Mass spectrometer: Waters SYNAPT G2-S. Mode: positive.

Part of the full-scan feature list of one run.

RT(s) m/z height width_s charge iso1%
307 279.127 4.2e2 9 - -
307 1021.259 7.6e2 4 - -
307 117.035 4.0e2 3 - -
307 487.487 3.7e2 14 - -
308 445.078 4.0e2 4 - -
308 263.097 7.2e2 21 - -
308 1129.250 5.5e2 11 - -
308 463.088 4.5e2 4 - -
308 71.049 8.0e2 2 - -
308 230.241 4.3e2 5 - -
308 337.089 5.1e2 4 - -
308 447.109 4.6e2 3 - -
308 150.024 4.4e2 5 - -
309 104.999 6.8e2 10 - -
309 949.228 6.7e2 2 - -
309 688.165 3.9e2 6 - -
309 329.002 3.8e2 8 - -
309 983.233 6.6e2 11 1 64
309 537.146 5.2e2 5 - -
309 1054.233 5.2e2 2 - -
309 800.214 4.2e2 4 - -
310 313.030 4.2e2 4 - -
310 163.038 7.9e2 11 - -
310 133.029 7.6e2 12 - -
310 455.100 4.7e2 3 - -
310 250.070 8.0e2 7 - -
310 107.014 6.4e2 3 - -
310 252.028 4.1e2 13 - -
310 217.047 3.8e2 3 - -
311 427.061 3.9e2 2 - -
311 134.025 3.8e2 8 - -
311 1172.296 3.7e2 2 - -
311 1022.262 7.8e2 4 - -
311 799.209 6.2e2 17 - -
311 1095.272 5.6e2 10 - -
311 334.326 8.1e2 28 - -
311 1096.273 7.7e2 7 - -
311 1130.266 6.9e2 5 - -
311 836.198 5.8e2 1 - -
311 265.194 5.7e2 7 - -
311 217.044 4.8e2 4 - -
311 136.008 3.8e2 6 - -
312 297.138 6.1e2 9 - -
312 459.457 5.7e2 6 - -
312 1024.261 6.4e2 7 - -
312 1171.292 4.9e2 6 - -
312 361.083 4.8e2 5 - -
312 1097.269 6.2e2 18 1 62
312 411.095 4.0e2 19 - -
312 442.156 3.9e2 6 - -
315 237.058 5.9e2 5 - -
316 1129.255 4.9e2 5 - -
316 214.248 5.1e2 6 - -
317 875.232 4.3e2 6 - -
317 258.272 3.7e2 15 - -
317 1054.247 7.6e2 8 - -
318 349.105 4.1e2 4 - -
318 455.100 4.3e2 4 - -
318 161.048 3.8e2 9 - -
318 445.075 3.7e2 13 - -
318 981.238 7.7e2 4 - -
319 337.084 7.2e2 13 - -
319 1170.287 4.0e2 3 - -
319 799.208 4.6e2 3 - -
319 909.202 4.1e2 2 - -
320 252.027 4.8e2 5 - -
320 250.071 5.4e2 8 - -
320 313.026 5.1e2 3 - -
321 1055.255 6.2e2 4 - -
321 984.219 3.7e2 1 - -
322 761.175 5.2e2 2 - -
322 427.063 3.7e2 7 - -
322 515.515 6.5e2 7 - -
322 1021.263 4.3e2 3 - -
322 799.217 4.2e2 10 - -
324 908.224 6.8e2 6 - -
324 163.038 5.2e2 4 - -
324 1023.267 4.2e2 6 - -
324 455.099 4.0e2 5 - -
325 459.458 6.3e2 8 - -
325 324.182 4.9e2 3 - -
325 1098.278 4.7e2 5 - -
325 161.047 4.4e2 4 - -
325 1129.253 4.1e2 10 - -
325 279.128 3.8e2 5 - -
325 190.197 3.8e2 4 - -
325 1054.251 7.9e2 1 - -
325 265.195 5.6e2 5 - -
325 1056.255 5.2e2 2 - -
326 833.187 3.9e2 3 - -
327 687.162 7.3e2 7 - -
327 459.453 4.0e2 6 - -
327 1058.241 4.0e2 3 - -
327 947.250 6.2e2 6 - -
327 163.040 4.5e2 4 - -
329 983.237 5.4e2 5 - -
329 1171.287 4.9e2 9 - -
330 233.078 4.1e2 3 - -
330 1131.259 4.1e2 4 - -
330 253.024 4.0e2 23 - -
330 334.323 7.2e2 2 - -
330 178.055 4.5e2 4 - -
330 688.170 4.5e2 3 - -
330 262.056 4.4e2 6 - -
330 150.024 3.8e2 6 - -
330 949.249 6.2e2 7 1 62
331 1022.254 7.2e2 7 - -
331 876.219 4.9e2 3 - -
331 1170.289 3.8e2 7 - -
331 982.217 5.5e2 3 - -
331 538.139 4.3e2 7 - -
331 875.230 8.3e2 2 - -
332 835.198 7.4e2 8 - -
332 242.276 3.8e2 12 - -
332 250.070 5.4e2 2 - -
332 98.974 4.4e2 4 - -
332 1024.264 5.0e2 3 - -
332 537.146 4.0e2 5 - -
332 1130.261 5.4e2 7 1 53
332 1095.261 4.8e2 5 - -
332 874.236 4.5e2 4 - -
332 219.007 4.4e2 6 - -
332 550.605 3.9e2 4 - -
335 240.261 6.8e2 8 - -
335 799.213 5.9e2 8 - -
335 134.024 5.3e2 4 - -
335 1054.248 6.6e2 3 - -
335 761.189 6.4e2 4 - -
335 324.183 3.9e2 15 - -
335 347.169 3.7e2 8 - -
335 1021.259 7.3e2 9 1 69
335 263.097 6.9e2 14 - -
335 163.038 6.2e2 5 - -
335 262.054 5.5e2 13 - -
335 836.197 5.1e2 11 - -
336 337.087 5.9e2 11 - -
337 983.228 7.8e2 14 - -
338 1128.267 4.7e2 2 - -
338 1170.282 4.0e2 9 - -
338 334.328 7.6e2 5 - -
339 876.229 4.4e2 2 - -
339 279.126 4.2e2 3 - -
339 1129.249 4.0e2 8 - -
340 134.024 3.8e2 6 - -
340 907.228 5.4e2 1 - -
340 221.074 3.7e2 7 - -
340 263.096 8.0e2 4 - -
341 801.214 3.7e2 6 - -
341 1023.254 6.4e2 17 - -
341 113.106 5.0e2 5 - -
342 1130.263 5.3e2 7 - -
344 984.229 4.6e2 10 - -
345 219.080 4.1e2 10 - -
345 1056.249 7.0e2 10 - -
345 237.058 5.9e2 3 - -
345 297.137 5.5e2 10 - -
345 250.070 4.8e2 7 - -
345 1128.268 4.5e2 4 - -
345 265.192 7.2e2 2 - -
345 1056.239 6.5e2 9 - -
345 875.223 7.6e2 18 1 36
345 910.206 3.7e2 7 - -
346 1054.253 7.4e2 3 - -
346 537.143 5.1e2 3 - -
346 984.216 3.9e2 2 - -
346 297.138 4.2e2 4 - -
346 1095.265 6.5e2 2 - -
346 983.228 6.8e2 9 - -
346 81.070 6.0e2 3 - -
346 1057.250 4.6e2 4 - -
349 262.053 5.8e2 10 - -
349 98.975 4.0e2 7 - -
350 949.245 6.7e2 2 1 59
350 214.247 5.9e2 14 - -
350 212.134 4.1e2 6 - -
350 1058.245 3.8e2 10 - -
350 361.081 6.3e2 12 - -
350 762.182 5.1e2 7 - -
350 1096.272 4.7e2 16 - -
350 1130.259 4.6e2 5 - -
350 875.233 4.2e2 2 - -
351 173.058 5.5e2 6 - -
351 221.076 5.4e2 6 - -
351 550.604 4.1e2 7 - -
351 1022.262 6.1e2 8 - -
351 613.152 4.8e2 5 - -
351 195.155 4.6e2 6 - -
351 876.222 4.3e2 7 1 49
352 1097.265 5.0e2 8 - -
352 240.261 5.0e2 1 - -
352 910.210 4.3e2 7 - -
352 230.242 4.4e2 2 - -
352 322.170 4.4e2 1 - -
352 279.125 4.4e2 4 - -
352 252.027 4.2e2 6 - -
352 459.455 6.5e2 2 - -
352 147.044 5.0e2 14 - -
352 761.190 8.2e2 5 - -
354 182.187 5.3e2 5 - -
354 337.083 7.4e2 4 - -
